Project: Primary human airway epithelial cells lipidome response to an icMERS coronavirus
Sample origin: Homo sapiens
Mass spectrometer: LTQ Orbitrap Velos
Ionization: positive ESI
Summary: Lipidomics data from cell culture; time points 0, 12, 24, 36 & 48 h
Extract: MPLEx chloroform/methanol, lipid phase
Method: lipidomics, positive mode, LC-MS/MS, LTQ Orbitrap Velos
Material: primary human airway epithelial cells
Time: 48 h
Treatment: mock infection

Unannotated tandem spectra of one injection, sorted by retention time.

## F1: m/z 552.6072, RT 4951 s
535.6484=50 | 534.6803=100 | 496.3192=9
300.3325=6 | 297.3492=8 | 296.3654=53

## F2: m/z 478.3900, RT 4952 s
437.8628=4 | 419.8516=100 | 418.8539=14
360.8381=37 | 322.9139=35 | 304.9041=13
263.9034=4 | 240.0657=3

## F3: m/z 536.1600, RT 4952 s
476.8689=19 | 417.8563=28 | 415.0356=34
359.0275=16 | 344.9757=23 | 320.9185=10
299.0610=100 | 281.0505=56 | 167.0551=17
149.0446=54

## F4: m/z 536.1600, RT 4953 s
519.1807=100 | 517.5920=4 | 503.1864=40
281.0707=24

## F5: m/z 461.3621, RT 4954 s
443.3619=65 | 401.1462=31 | 321.1959=24
307.2091=47 | 303.1398=85 | 289.0857=100
155.1058=58 | 141.0866=60 | 99.1031=36
85.0770=32

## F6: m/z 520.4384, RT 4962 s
504.2090=10 | 503.3505=100 | 502.4163=78
478.3295=8 | 462.2877=16 | 461.1451=14
460.1597=21 | 436.1641=6 | 371.2220=14
264.3235=8

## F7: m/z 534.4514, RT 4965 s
517.4789=76 | 516.3954=100 | 490.3885=16
476.2303=39 | 475.0690=52 | 474.2360=62
449.2978=25 | 433.7859=29 | 416.0418=33
296.3676=24

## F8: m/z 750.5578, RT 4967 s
733.6749=38 | 732.5695=100 | 707.6177=58
692.5126=31 | 691.1140=18 | 690.3492=39
672.4764=16 | 665.3612=35 | 663.5367=19
626.8757=15

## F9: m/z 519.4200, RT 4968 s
503.3110=22 | 502.5704=28 | 501.4452=100
477.3446=14 | 461.3173=17 | 460.0591=10
459.2412=38 | 446.2746=10 | 434.0759=10
281.2703=11

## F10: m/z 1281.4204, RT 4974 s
1263.4086=77 | 1250.6560=86 | 1207.9889=90
1194.6176=75 | 1027.7524=74 | 1026.6901=87
1025.9832=85 | 988.5781=72 | 961.6157=100
770.8042=70

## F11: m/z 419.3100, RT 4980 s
419.3159=8 | 378.8487=5 | 360.8381=100
359.8297=5 | 149.0230=24 | 117.0696=14

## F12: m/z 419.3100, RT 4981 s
402.3296=9 | 401.2927=38 | 361.1072=14
359.2051=24 | 297.1469=15 | 293.1297=28
275.1102=100 | 149.0107=23 | 127.0743=42
85.1086=13

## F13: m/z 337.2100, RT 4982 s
320.2809=15 | 319.2831=100 | 301.2720=10
295.2666=14 | 294.2258=7 | 293.2245=8
291.2752=6 | 279.2280=14 | 277.2736=27
151.1887=6

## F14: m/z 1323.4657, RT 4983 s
1323.4766=100 | 1306.4955=13 | 1305.4082=32
1193.5017=11 | 1167.2562=11 | 998.3137=12
976.1909=11 | 947.8799=11 | 667.8435=10
657.4839=10

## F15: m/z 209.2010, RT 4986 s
191.0192=100 | 182.1522=14 | 181.1164=3
166.9965=45 | 165.1353=4 | 163.1473=4
152.1822=4 | 150.0009=4 | 148.9892=78
139.1416=9

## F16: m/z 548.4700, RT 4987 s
531.3724=94 | 530.3907=100 | 490.5420=12
489.3916=24 | 488.3337=38 | 487.4129=16
475.5346=43 | 474.7230=14 | 471.3766=12
463.2210=12

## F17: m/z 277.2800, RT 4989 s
259.1632=11 | 235.1654=4 | 217.1243=4
203.1042=3 | 146.8423=3 | 146.1152=100
132.1006=33

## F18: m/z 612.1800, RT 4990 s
417.0332=13 | 357.0667=100 | 356.0695=36
355.0692=61 | 301.0579=13 | 299.0607=13
285.0091=14 | 239.0941=15 | 221.0839=20
149.0445=13

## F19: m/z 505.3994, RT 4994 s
497.0647=25 | 488.3682=33 | 487.4859=100
469.4847=14 | 463.2770=10 | 447.3326=13
445.3116=18 | 419.6915=10 | 343.1920=10
283.0961=14

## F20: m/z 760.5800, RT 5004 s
743.7264=18 | 742.7255=20 | 700.7087=11
505.2184=20 | 504.1925=10 | 503.1883=9
283.0356=11 | 281.9494=9 | 281.0799=15
184.0324=100

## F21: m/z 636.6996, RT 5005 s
620.5216=4 | 619.7401=42 | 618.8067=100
581.2716=9 | 578.5491=3 | 577.2538=4
576.4972=6 | 551.5693=6 | 353.4390=5
324.3486=16

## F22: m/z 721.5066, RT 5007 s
704.9092=36 | 703.8442=100 | 703.0625=56
685.5825=21 | 663.6642=21 | 662.6029=24
661.6251=31 | 636.3445=34 | 633.3673=25
595.3125=75

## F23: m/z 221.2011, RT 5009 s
204.1996=17 | 203.2331=100 | 193.2039=20
180.1245=18 | 177.0765=15 | 175.1742=39
165.1012=31 | 161.0877=67 | 147.1328=19
118.1587=25

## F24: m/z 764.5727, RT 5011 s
747.5768=58 | 746.8120=100 | 746.0929=44
706.7285=50 | 705.6292=35 | 704.5188=70
679.5508=82 | 624.5186=33 | 507.5838=23
283.2075=18

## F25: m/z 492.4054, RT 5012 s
484.3600=15 | 475.4591=22 | 474.4438=79
457.3822=10 | 451.2640=12 | 447.4048=100
434.2793=13 | 433.2336=22 | 432.1903=37
405.3799=11

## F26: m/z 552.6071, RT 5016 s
535.6796=47 | 534.6813=100 | 496.3484=12
297.3476=11

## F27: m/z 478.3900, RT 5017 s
419.8519=100 | 418.8559=17 | 360.8374=29
359.8396=3 | 322.9144=30 | 304.9038=12
263.9028=4

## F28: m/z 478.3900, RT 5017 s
461.3125=82 | 460.3510=100 | 447.3339=12
433.4332=19 | 421.2422=14 | 420.2024=26
419.0582=26 | 418.1509=48 | 394.2243=11
393.1477=16

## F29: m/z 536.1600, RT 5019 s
503.1060=9 | 476.8690=42 | 417.8560=21
415.0354=53 | 359.0279=15 | 344.9756=13
299.0610=100 | 281.0504=55 | 167.0549=14
149.0445=44

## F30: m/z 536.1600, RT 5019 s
519.1559=100 | 517.6674=4 | 503.1861=39
281.0512=23

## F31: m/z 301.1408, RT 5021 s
284.2162=49 | 283.1331=100 | 266.1723=16
265.1974=19 | 259.2856=18 | 255.2481=31
243.1652=38 | 241.1519=61 | 240.2467=84
198.1197=16

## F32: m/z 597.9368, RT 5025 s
581.5400=100 | 580.5685=64 | 579.5726=38
554.5492=14 | 540.3110=12 | 538.3015=26
537.5120=25 | 523.3690=13 | 513.1879=35
509.4886=15

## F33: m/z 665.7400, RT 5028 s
648.6688=16 | 647.7579=31 | 646.8560=12
630.6879=8 | 610.3829=4 | 609.4436=100
608.4315=20 | 605.6359=5 | 553.4240=14
353.3927=5

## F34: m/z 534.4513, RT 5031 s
517.4710=65 | 516.5393=100 | 515.9319=12
492.5560=17 | 476.1371=29 | 475.0284=37
474.3005=41 | 449.2771=14 | 415.7309=15
296.3080=13

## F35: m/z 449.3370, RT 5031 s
431.3174=100 | 389.2235=48 | 309.2121=31
308.2532=23 | 291.1905=49 | 290.2386=71
289.0753=34 | 142.1227=30 | 141.0984=59
85.0448=24

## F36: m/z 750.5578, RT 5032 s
733.7606=18 | 732.8632=82 | 715.9077=16
707.5599=100 | 692.7145=31 | 691.0042=22
690.2405=42 | 665.6964=17 | 662.4679=17
387.0685=21

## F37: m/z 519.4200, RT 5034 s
503.2983=12 | 502.5485=24 | 501.3651=100
483.4842=19 | 477.3350=11 | 461.4020=20
460.1527=13 | 459.2199=41 | 434.2774=10
280.9739=11

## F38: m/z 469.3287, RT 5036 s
460.9983=13 | 452.4436=28 | 451.3427=94
450.5366=12 | 411.1949=19 | 410.2083=11
409.2610=35 | 408.4188=11 | 330.1878=14
329.2909=100

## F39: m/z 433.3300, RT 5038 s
322.9163=5 | 320.9180=5 | 210.9498=31
208.9525=21 | 154.1205=4 | 149.0227=8
98.9841=100

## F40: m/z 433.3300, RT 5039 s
416.3597=43 | 415.4633=50 | 322.9750=49
320.9380=100 | 307.2836=19 | 289.2091=48
275.1145=65 | 141.1024=35 | 127.1532=28
85.1089=24

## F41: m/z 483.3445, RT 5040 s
466.3365=75 | 465.2580=100 | 441.5260=27
439.1823=15 | 425.2602=29 | 424.1946=17
423.1694=68 | 382.1581=19 | 381.1899=16
343.2223=17

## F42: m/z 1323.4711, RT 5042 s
1307.2067=42 | 1286.4800=31 | 1282.0287=31
1267.2372=23 | 1266.3540=66 | 1265.2040=100
1191.1960=33 | 1081.2288=58 | 1013.1001=51
472.4268=23

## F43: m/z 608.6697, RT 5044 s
591.6948=55 | 590.7330=100 | 552.3647=13
353.4087=5 | 352.4135=30 | 296.3429=21

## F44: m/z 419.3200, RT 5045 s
378.8497=4 | 360.8383=100 | 359.8414=3
149.0231=23 | 117.0699=13

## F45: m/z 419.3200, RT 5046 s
402.1129=16 | 401.2524=33 | 361.1351=15
359.0731=21 | 297.1591=13 | 293.1152=27
275.1135=100 | 148.9430=22 | 127.0524=43
85.1032=14

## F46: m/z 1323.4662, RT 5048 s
1323.4849=100 | 1305.5195=37 | 1275.2811=32
1262.7211=17 | 1261.6260=20 | 1247.4744=16
1193.8357=18 | 1151.8439=26 | 1052.1606=21
747.5515=29

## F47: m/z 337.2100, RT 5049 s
320.1302=22 | 319.2792=100 | 295.2486=12
293.2810=7 | 291.2625=11 | 279.1713=17
277.1689=55 | 263.2318=7 | 238.2662=8
179.1790=10

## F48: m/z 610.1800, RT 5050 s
418.9949=4 | 415.0356=10 | 400.9840=6
355.0695=100 | 299.0611=16 | 285.0092=10
281.0508=9 | 239.0946=12 | 221.0840=17
149.0446=10

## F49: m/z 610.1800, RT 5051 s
592.8824=14 | 591.7936=21 | 577.2419=6
371.1403=5 | 356.1212=3 | 355.1230=100
281.1742=5 | 221.0882=4

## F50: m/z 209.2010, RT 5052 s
192.1977=4 | 191.0663=100 | 182.2180=10
168.0395=4 | 167.0497=48 | 163.1524=3
149.0072=70 | 139.1659=5

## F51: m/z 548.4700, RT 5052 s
516.7559=73 | 491.0681=79 | 415.8534=100
391.4741=76 | 371.4552=69 | 250.0190=79
214.9149=79 | 133.0850=96

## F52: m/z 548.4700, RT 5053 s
531.4689=100 | 530.6000=100 | 529.8572=20
512.5012=17 | 504.4455=14 | 490.4312=22
489.3278=22 | 488.2432=32 | 475.4407=61
463.2118=33

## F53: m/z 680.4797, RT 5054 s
663.5443=64 | 662.5492=100 | 661.5027=17
634.3107=12 | 624.5594=13 | 622.5503=11
620.7245=37 | 619.9413=25 | 595.4449=30
593.7310=14

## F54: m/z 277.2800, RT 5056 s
259.1416=16 | 203.1812=4 | 146.0967=100
132.1033=41

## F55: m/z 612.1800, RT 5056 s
417.0333=12 | 357.0667=100 | 356.0696=34
355.0693=58 | 301.0586=10 | 299.0611=13
285.0085=11 | 239.0946=14 | 221.0838=21
149.0446=14

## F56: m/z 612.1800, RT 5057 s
595.3928=11 | 594.5328=12 | 593.6165=8
579.2692=10 | 373.1841=6 | 357.0853=100
356.0944=40 | 355.0816=55 | 281.0722=6
221.0738=6

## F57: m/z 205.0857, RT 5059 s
188.0367=8 | 187.1940=76 | 173.0564=5
167.1021=12 | 164.0687=27 | 148.9931=100
147.0855=15 | 145.1916=15 | 144.1841=16
139.0594=9

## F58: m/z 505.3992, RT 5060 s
496.9524=21 | 488.3674=27 | 487.4682=100
470.4312=12 | 461.2693=12 | 447.2668=25
445.2884=57 | 431.3882=10 | 421.0020=15
347.3862=8

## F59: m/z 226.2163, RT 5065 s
209.1458=13 | 208.1437=24 | 184.0936=7
167.1313=100 | 166.0667=69 | 155.1677=5
150.0697=15 | 141.0660=12 | 100.1061=22
86.0550=26

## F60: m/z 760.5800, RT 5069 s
743.6412=23 | 742.6874=33 | 505.1656=23
504.1791=10 | 503.1764=7 | 431.1894=11
283.0147=11 | 282.1108=9 | 281.0436=18
184.0234=100
